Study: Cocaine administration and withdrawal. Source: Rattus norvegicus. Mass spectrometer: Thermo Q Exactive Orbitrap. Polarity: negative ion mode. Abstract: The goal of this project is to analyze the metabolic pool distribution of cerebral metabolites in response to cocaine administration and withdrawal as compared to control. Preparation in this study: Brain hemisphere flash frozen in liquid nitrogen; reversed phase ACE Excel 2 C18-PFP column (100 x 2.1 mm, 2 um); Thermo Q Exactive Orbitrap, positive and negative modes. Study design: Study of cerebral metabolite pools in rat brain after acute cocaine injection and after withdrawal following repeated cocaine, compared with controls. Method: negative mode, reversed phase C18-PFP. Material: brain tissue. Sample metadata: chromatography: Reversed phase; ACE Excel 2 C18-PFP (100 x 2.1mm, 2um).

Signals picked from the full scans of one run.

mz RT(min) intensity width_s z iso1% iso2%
667.4 5.49 3.9e4 2 - - -
833.5 5.50 3.1e5 5 1 47 -
248.2 5.50 2.2e5 1 1 18 -
302.6 5.50 5.8e4 2 - - -
849.6 5.50 4.1e4 5 - - -
319.3 5.51 4.1e4 2 - - -
205.2 5.52 9.8e5 2 1 17 1
450.3 5.52 1.7e5 2 1 25 -
307.3 5.52 5.6e5 2 1 22 3
476.3 5.53 6.5e4 2 1 25 -
877.4 5.54 8.1e4 8 - - -
357.3 5.54 6.0e4 2 1 24 -
295.3 5.56 3.8e5 2 1 19 -
500.4 5.56 1.1e5 2 1 28 5
887.2 5.56 5.7e4 7 - - -
394.4 5.57 3.8e4 2 - - -
476.3 5.58 3.7e5 2 1 32 5
333.4 5.58 1.1e5 31 - - -
636.7 5.58 1.0e5 3 - - -
318.6 5.58 2.1e7 2 1 18 2
317.7 5.58 6.8e6 2 - - -
637.5 5.58 6.3e5 1 1 27 8
364.2 5.58 2.3e5 2 1 26 6
363.2 5.58 8.8e4 2 - - -
316.7 5.59 7.8e5 2 - - -
635.7 5.59 9.1e4 3 - - -
315.7 5.59 6.1e4 2 - - -
446.5 5.59 4.6e4 6 - - -
602.2 5.60 1.7e5 2 1 28 5
616.0 5.60 5.7e4 2 1 30 -
353.4 5.60 5.2e4 3 - - -
283.3 5.61 2.2e7 2 1 17 2
567.0 5.61 5.8e5 2 1 38 10
328.9 5.61 2.0e5 2 1 22 -
873.4 5.61 2.0e5 38 - - -
714.5 5.61 1.6e5 10 1 46 -
832.6 5.61 6.1e4 4 - - -
759.6 5.61 5.7e4 7 - - -
620.6 5.61 3.8e4 6 - - -
381.1 5.61 3.8e4 3 - - -
